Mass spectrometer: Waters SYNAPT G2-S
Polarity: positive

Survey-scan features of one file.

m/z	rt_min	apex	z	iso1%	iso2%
123.055	0.59	5.6e3	-	-	-
110.060	0.59	5.0e3	-	-	-
393.100	0.59	5.0e3	-	-	-
197.053	0.59	4.7e3	-	-	-
248.113	0.59	3.3e3	-	-	-
187.108	0.59	3.0e3	-	-	-
146.027	0.59	2.9e3	-	-	-
112.076	0.59	2.6e3	-	-	-
239.139	0.59	2.5e3	-	-	-
255.134	0.59	1.9e3	-	-	-
318.130	0.59	1.7e3	-	-	-
194.047	0.59	1.7e3	-	-	-
184.060	0.59	1.5e3	-	-	-
192.033	0.59	1.4e3	-	-	-
291.130	0.59	1.3e3	-	-	-
200.092	0.59	1.2e3	-	-	-
142.087	0.59	9.9e2	-	-	-
206.103	0.59	9.1e2	-	-	-
276.119	0.59	8.4e2	-	-	-
109.076	0.59	6.3e2	-	-	-
201.124	0.59	5.5e2	-	-	-
253.118	0.59	4.5e2	-	-	-
306.155	0.59	4.2e2	-	-	-
128.107	0.61	5.4e3	-	-	-
332.156	0.61	5.0e3	-	-	-
321.116	0.61	4.1e3	-	-	-
162.022	0.61	4.0e3	-	-	-
170.093	0.61	3.6e3	-	-	-
337.090	0.61	2.8e3	-	-	-
227.064	0.61	2.5e3	-	-	-
217.068	0.61	2.4e3	-	-	-
291.155	0.61	2.0e3	-	-	-
216.098	0.61	2.0e3	-	-	-
237.036	0.61	1.9e3	-	-	-
142.050	0.61	1.5e3	-	-	-
241.031	0.61	1.3e3	-	-	-
160.061	0.61	1.2e3	-	-	-
247.079	0.61	1.1e3	-	-	-
202.083	0.61	9.8e2	-	-	-
347.095	0.61	9.1e2	-	-	-
120.012	0.61	6.2e2	-	-	-
176.038	0.61	5.9e2	-	-	-
363.071	0.61	5.9e2	-	-	-
153.999	0.61	5.9e2	-	-	-
218.103	0.61	5.2e2	-	-	-
116.071	0.63	7.3e3	-	-	-
124.087	0.63	5.2e3	-	-	-
166.098	0.63	3.7e3	-	-	-
194.092	0.63	2.5e3	-	-	-
313.053	0.63	2.3e3	-	-	-
183.113	0.63	2.2e3	-	-	-
228.122	0.63	9.0e2	-	-	-
288.116	0.63	5.3e2	-	-	-
343.063	0.64	3.2e3	-	-	-
174.149	0.64	3.1e3	-	-	-
137.070	0.64	3.0e3	-	-	-
152.057	0.64	2.8e3	-	-	-
172.061	0.64	2.7e3	-	-	-
273.156	0.64	2.4e3	-	-	-
252.972	0.64	2.2e3	-	-	-
233.150	0.64	1.7e3	-	-	-
287.136	0.64	1.6e3	-	-	-
261.144	0.64	1.6e3	-	-	-
199.069	0.64	1.0e3	-	-	-
246.146	0.64	5.9e2	-	-	-
361.172	0.66	7.1e3	-	-	-
375.053	0.66	3.7e3	-	-	-
154.098	0.66	3.6e3	-	-	-
231.170	0.66	3.5e3	-	-	-
391.027	0.66	3.4e3	-	-	-
236.998	0.66	1.7e3	-	-	-
139.097	0.66	1.7e3	-	-	-
158.027	0.66	1.2e3	-	-	-
444.987	0.66	1.2e3	-	-	-
268.946	0.66	1.1e3	-	-	-
395.094	0.66	8.2e2	-	-	-
199.021	0.66	5.3e2	-	-	-
186.022	0.68	7.4e3	-	-	-
409.020	0.68	7.4e3	-	-	-
213.087	0.68	6.1e3	-	-	-
230.990	0.68	5.8e3	-	-	-
615.034	0.68	5.0e3	-	-	-
341.047	0.68	4.1e3	-	-	-
204.033	0.68	3.3e3	-	-	-
180.000	0.68	2.6e3	-	-	-
101.060	0.68	2.3e3	-	-	-
438.980	0.68	2.1e3	-	-	-
199.042	0.68	1.7e3	-	-	-
404.996	0.68	1.4e3	-	-	-
201.956	0.68	1.4e3	-	-	-
325.088	0.68	1.2e3	-	-	-
347.978	0.68	9.7e2	-	-	-
157.013	0.68	9.5e2	-	-	-
112.087	0.68	8.4e2	-	-	-
301.041	0.68	7.1e2	-	-	-
304.102	0.68	6.1e2	-	-	-
117.074	0.68	5.5e2	-	-	-
219.098	0.68	4.6e2	-	-	-
269.125	0.69	7.2e3	-	-	-
321.116	0.69	6.9e3	1	13	-
245.077	0.69	6.6e3	-	-	-
283.041	0.69	6.5e3	-	-	-
200.103	0.69	5.2e3	-	-	-
104.070	0.69	4.7e3	-	-	-
269.075	0.69	4.5e3	-	-	-
157.097	0.69	3.3e3	-	-	-
337.090	0.69	2.8e3	-	-	-
189.123	0.69	2.8e3	-	-	-
151.050	0.69	2.4e3	-	-	-
115.050	0.69	2.3e3	-	-	-
111.056	0.69	2.1e3	-	-	-
175.119	0.69	2.0e3	-	-	-
156.077	0.69	1.8e3	-	-	-
129.066	0.69	1.7e3	-	-	-
148.040	0.69	1.3e3	-	-	-
214.071	0.69	1.3e3	-	-	-
181.059	0.69	1.1e3	-	-	-
178.087	0.69	7.6e2	-	-	-
258.108	0.71	8.0e3	-	-	-
302.087	0.71	7.7e3	-	-	-
145.050	0.71	7.4e3	-	-	-
330.119	0.71	7.4e3	-	-	-
189.087	0.71	6.7e3	-	-	-
156.066	0.71	6.2e3	-	-	-
121.040	0.71	5.8e3	-	-	-
245.150	0.71	5.8e3	-	-	-
262.129	0.71	5.5e3	-	-	-
351.158	0.71	5.0e3	-	-	-
185.092	0.71	3.8e3	-	-	-
248.113	0.71	3.3e3	-	-	-
168.065	0.71	3.1e3	-	-	-
142.087	0.71	3.0e3	-	-	-
203.139	0.71	3.0e3	-	-	-
152.071	0.71	2.9e3	-	-	-
172.097	0.71	2.7e3	-	-	-
154.087	0.71	2.7e3	-	-	-
219.134	0.71	2.5e3	-	-	-
156.102	0.71	2.1e3	-	-	-
137.060	0.71	2.0e3	-	-	-
291.105	0.71	1.9e3	-	-	-
242.114	0.71	1.9e3	-	-	-
186.113	0.71	1.8e3	-	-	-
154.050	0.71	1.8e3	-	-	-
195.076	0.71	1.7e3	-	-	-
240.134	0.71	1.6e3	-	-	-
216.123	0.71	1.5e3	-	-	-
124.039	0.71	1.5e3	-	-	-
196.108	0.71	1.4e3	-	-	-
108.044	0.71	1.1e3	-	-	-
242.102	0.71	9.4e2	-	-	-
153.066	0.71	7.3e2	-	-	-
183.076	0.71	6.7e2	-	-	-
240.088	0.71	6.5e2	-	-	-
134.060	0.71	6.2e2	-	-	-
232.119	0.71	5.5e2	-	-	-
290.124	0.73	6.7e3	1	11	-
346.124	0.73	5.0e3	-	-	-
138.055	0.73	4.6e3	-	-	-
393.100	0.73	3.4e3	-	-	-
198.038	0.73	2.9e3	-	-	-
365.143	0.73	2.8e3	-	-	-
453.125	0.73	2.5e3	-	-	-
394.073	0.73	2.5e3	-	-	-
226.070	0.73	2.4e3	-	-	-
127.087	0.73	2.4e3	-	-	-
244.118	0.73	2.2e3	-	-	-
258.097	0.73	2.2e3	-	-	-
409.073	0.73	2.2e3	-	-	-
272.112	0.73	2.1e3	-	-	-
413.105	0.73	2.0e3	-	-	-
246.134	0.73	1.9e3	-	-	-
406.182	0.73	1.9e3	-	-	-
243.098	0.73	1.9e3	-	-	-
276.106	0.73	1.8e3	-	-	-
140.107	0.73	1.8e3	-	-	-
253.080	0.73	1.6e3	-	-	-
226.119	0.73	1.2e3	-	-	-
203.102	0.73	1.1e3	-	-	-
288.107	0.73	1.1e3	-	-	-
280.139	0.73	9.6e2	-	-	-
306.119	0.73	9.1e2	-	-	-
171.149	0.73	8.3e2	-	-	-
389.170	0.73	6.5e2	-	-	-
254.102	0.73	5.8e2	-	-	-
207.113	0.75	7.9e3	-	-	-
364.063	0.75	7.1e3	-	-	-
144.066	0.75	4.8e3	-	-	-
408.052	0.75	2.6e3	-	-	-
195.113	0.75	2.3e3	-	-	-
215.139	0.75	2.2e3	-	-	-
186.076	0.75	1.6e3	-	-	-
243.043	0.75	1.2e3	-	-	-
197.080	0.75	8.1e2	-	-	-
274.128	0.75	8.0e2	-	-	-
182.093	0.75	7.7e2	-	-	-
222.043	0.75	5.8e2	-	-	-
317.018	0.75	4.9e2	-	-	-
318.083	0.75	4.2e2	-	-	-
245.113	0.75	4.0e2	-	-	-
274.142	0.75	3.9e2	-	-	-
122.060	0.76	7.9e3	-	-	-
224.091	0.76	6.1e3	-	-	-
169.061	0.76	3.9e3	-	-	-
162.059	0.76	3.9e3	-	-	-
202.053	0.76	3.6e3	-	-	-
208.064	0.76	3.4e3	-	-	-
533.220	0.76	3.3e3	-	-	-
303.155	0.76	3.0e3	-	-	-
124.076	0.76	2.1e3	-	-	-
112.039	0.76	1.8e3	-	-	-
246.109	0.76	1.7e3	-	-	-
314.036	0.76	1.7e3	-	-	-
241.082	0.76	1.7e3	-	-	-
146.082	0.76	1.6e3	-	-	-
353.085	0.76	1.6e3	-	-	-
188.092	0.76	1.5e3	-	-	-
184.109	0.76	1.2e3	-	-	-
244.130	0.76	8.6e2	-	-	-
136.038	0.76	8.0e2	-	-	-
346.111	0.76	6.8e2	-	-	-
348.128	0.76	6.3e2	-	-	-
230.114	0.78	5.7e3	-	-	-
210.113	0.78	3.2e3	-	-	-
127.061	0.78	3.1e3	-	-	-
197.005	0.78	2.1e3	-	-	-
238.073	0.78	1.3e3	-	-	-
231.146	0.78	1.0e3	-	-	-
187.071	0.78	8.2e2	-	-	-
181.097	0.78	7.6e2	-	-	-
292.140	0.78	7.4e2	-	-	-
369.057	0.78	6.8e2	-	-	-
151.039	0.78	6.5e2	-	-	-
220.063	0.78	6.5e2	-	-	-
361.007	0.78	5.0e2	-	-	-
342.118	0.80	5.9e3	-	-	-
227.103	0.80	3.4e3	-	-	-
240.095	0.80	2.9e3	-	-	-
316.103	0.80	2.9e3	-	-	-
154.072	0.80	2.5e3	-	-	-
220.129	0.80	2.0e3	-	-	-
334.113	0.80	1.8e3	-	-	-
201.087	0.80	1.8e3	-	-	-
182.047	0.80	1.7e3	-	-	-
140.118	0.80	1.0e3	-	-	-
177.033	0.80	9.5e2	-	-	-
199.108	0.80	5.7e2	-	-	-
178.052	0.80	3.9e2	-	-	-
212.053	0.81	7.8e3	-	-	-
159.076	0.81	6.9e3	-	-	-
262.129	0.81	4.6e3	-	-	-
171.113	0.81	4.0e3	-	-	-
158.129	0.81	3.5e3	-	-	-
430.197	0.81	2.8e3	-	-	-
165.065	0.81	2.6e3	-	-	-
443.115	0.81	2.3e3	-	-	-
184.059	0.81	2.1e3	-	-	-
115.087	0.81	1.9e3	-	-	-
227.091	0.81	1.6e3	-	-	-
166.050	0.81	1.6e3	-	-	-
246.097	0.81	1.3e3	-	-	-
459.089	0.81	1.3e3	-	-	-
140.034	0.81	1.2e3	-	-	-
273.181	0.81	1.1e3	-	-	-
180.088	0.81	8.3e2	-	-	-
198.992	0.81	7.6e2	-	-	-
209.080	0.81	7.4e2	-	-	-
344.094	0.81	6.2e2	-	-	-
261.094	0.84	4.9e3	-	-	-
184.108	0.84	4.4e3	-	-	-
205.137	0.84	3.5e3	-	-	-
122.024	0.84	2.6e3	-	-	-
186.022	0.84	2.4e3	-	-	-
456.152	0.84	2.3e3	-	-	-
243.097	0.84	2.2e3	-	-	-
190.071	0.84	2.1e3	-	-	-
148.061	0.84	2.0e3	-	-	-
242.064	0.84	1.9e3	-	-	-
472.107	0.84	1.7e3	-	-	-
172.061	0.84	1.3e3	-	-	-
170.093	0.84	1.3e3	-	-	-
275.159	0.84	1.0e3	-	-	-
253.118	0.84	7.9e2	-	-	-
206.048	0.84	7.0e2	-	-	-
202.071	0.84	6.6e2	-	-	-
180.052	0.86	5.7e3	-	-	-
217.118	0.86	3.4e3	-	-	-
420.197	0.86	3.2e3	-	-	-
256.081	0.86	2.9e3	-	-	-
138.091	0.86	2.2e3	-	-	-
326.123	0.86	1.8e3	-	-	-
204.086	0.86	1.2e3	-	-	-
199.021	0.86	1.0e3	-	-	-
499.115	0.86	6.6e2	-	-	-
232.028	0.86	4.7e2	-	-	-
147.044	0.88	6.4e3	-	-	-
383.094	0.88	5.6e3	-	-	-
167.071	0.88	5.4e3	-	-	-
238.093	0.88	4.3e3	1	11	12
378.140	0.88	2.2e3	-	-	-
233.113	0.88	1.9e3	-	-	-
164.057	0.88	1.7e3	-	-	-
121.065	0.88	1.0e3	-	-	-
459.145	0.88	8.8e2	-	-	-
220.083	0.88	8.0e2	-	-	-
152.081	0.88	7.1e2	-	-	-
149.060	0.88	7.0e2	-	-	-
275.124	0.88	6.9e2	-	-	-
125.072	0.88	5.6e2	-	-	-
107.049	0.88	5.5e2	-	-	-
260.075	0.88	5.2e2	-	-	-
118.087	0.88	4.6e2	-	-	-
200.103	0.89	8.0e3	-	-	-
384.150	0.89	7.0e3	-	-	-
156.066	0.89	5.8e3	-	-	-
215.103	0.89	5.7e3	-	-	-
289.139	0.89	3.3e3	-	-	-
180.102	0.89	2.3e3	-	-	-
343.162	0.89	1.7e3	-	-	-
100.076	0.89	1.5e3	-	-	-
197.092	0.89	1.4e3	-	-	-
179.081	0.89	1.4e3	-	-	-
332.098	0.89	1.3e3	-	-	-
143.081	0.89	1.2e3	-	-	-
260.150	0.89	1.1e3	-	-	-
472.144	0.89	9.8e2	-	-	-
304.138	0.89	8.4e2	-	-	-
258.112	0.89	5.5e2	-	-	-
303.068	0.89	4.6e2	-	-	-
160.076	0.91	7.1e3	-	-	-
262.038	0.91	6.9e3	-	-	-
216.033	0.91	6.1e3	-	-	-
177.102	0.91	5.9e3	-	-	-
142.050	0.91	5.8e3	-	-	-
284.023	0.91	2.3e3	-	-	-
227.139	0.91	2.3e3	-	-	-
143.034	0.91	2.2e3	-	-	-
223.020	0.91	1.4e3	-	-	-
245.125	0.91	1.3e3	-	-	-
226.107	0.91	8.6e2	-	-	-
253.129	0.93	8.2e3	-	-	-
261.144	0.93	5.3e3	-	-	-
297.058	0.93	4.8e3	-	-	-
229.118	0.93	4.0e3	-	-	-
191.037	0.93	3.2e3	-	-	-
187.108	0.93	2.8e3	-	-	-
119.016	0.93	2.6e3	-	-	-
402.125	0.93	2.5e3	1	23	-
113.023	0.93	2.3e3	-	-	-
269.111	0.93	2.0e3	-	-	-
398.069	0.93	2.0e3	1	43	-
124.076	0.93	1.9e3	-	-	-
107.060	0.93	1.9e3	-	-	-
163.061	0.93	1.8e3	-	-	-
170.045	0.93	1.6e3	-	-	-
124.040	0.93	1.5e3	-	-	-
210.037	0.93	1.5e3	-	-	-
198.075	0.93	1.4e3	-	-	-
145.050	0.93	1.3e3	-	-	-
108.045	0.93	1.3e3	-	-	-
228.086	0.93	1.3e3	-	-	-
343.063	0.93	1.3e3	-	-	-
329.145	0.93	1.2e3	-	-	-
211.108	0.93	1.2e3	-	-	-
141.102	0.93	1.1e3	-	-	-
137.071	0.93	9.3e2	-	-	-
227.067	0.93	8.3e2	-	-	-
281.074	0.93	7.1e2	-	-	-
267.144	0.93	5.8e2	-	-	-
190.053	0.93	5.5e2	-	-	-
208.062	0.95	2.6e3	-	-	-
169.098	0.95	2.3e3	-	-	-
158.081	0.95	1.7e3	-	-	-
176.091	0.95	1.6e3	-	-	-
286.139	0.95	1.6e3	-	-	-
183.113	0.95	1.5e3	-	-	-
329.047	0.95	1.1e3	-	-	-
230.046	0.95	9.3e2	-	-	-
180.066	0.95	7.1e2	-	-	-
310.099	0.95	5.9e2	-	-	-
605.168	0.95	5.8e2	-	-	-
327.128	0.95	4.9e2	-	-	-
224.103	0.95	4.5e2	-	-	-
126.022	0.95	3.9e2	-	-	-
283.140	0.96	3.9e3	-	-	-
421.083	0.96	1.9e3	-	-	-
218.048	0.96	1.6e3	-	-	-
110.060	0.96	1.6e3	-	-	-
225.087	0.96	1.5e3	-	-	-
162.055	0.96	1.4e3	-	-	-
483.085	0.96	1.3e3	-	-	-
288.118	0.96	1.1e3	-	-	-
616.261	0.96	9.9e2	2	52	-
154.049	0.96	8.3e2	-	-	-
515.209	0.96	6.6e2	-	-	-
237.124	0.96	6.1e2	-	-	-
355.063	0.96	5.5e2	-	-	-
370.073	0.96	5.3e2	-	-	-
381.081	0.96	4.7e2	-	-	-
184.097	0.96	4.6e2	-	-	-
243.044	0.96	3.8e2	-	-	-
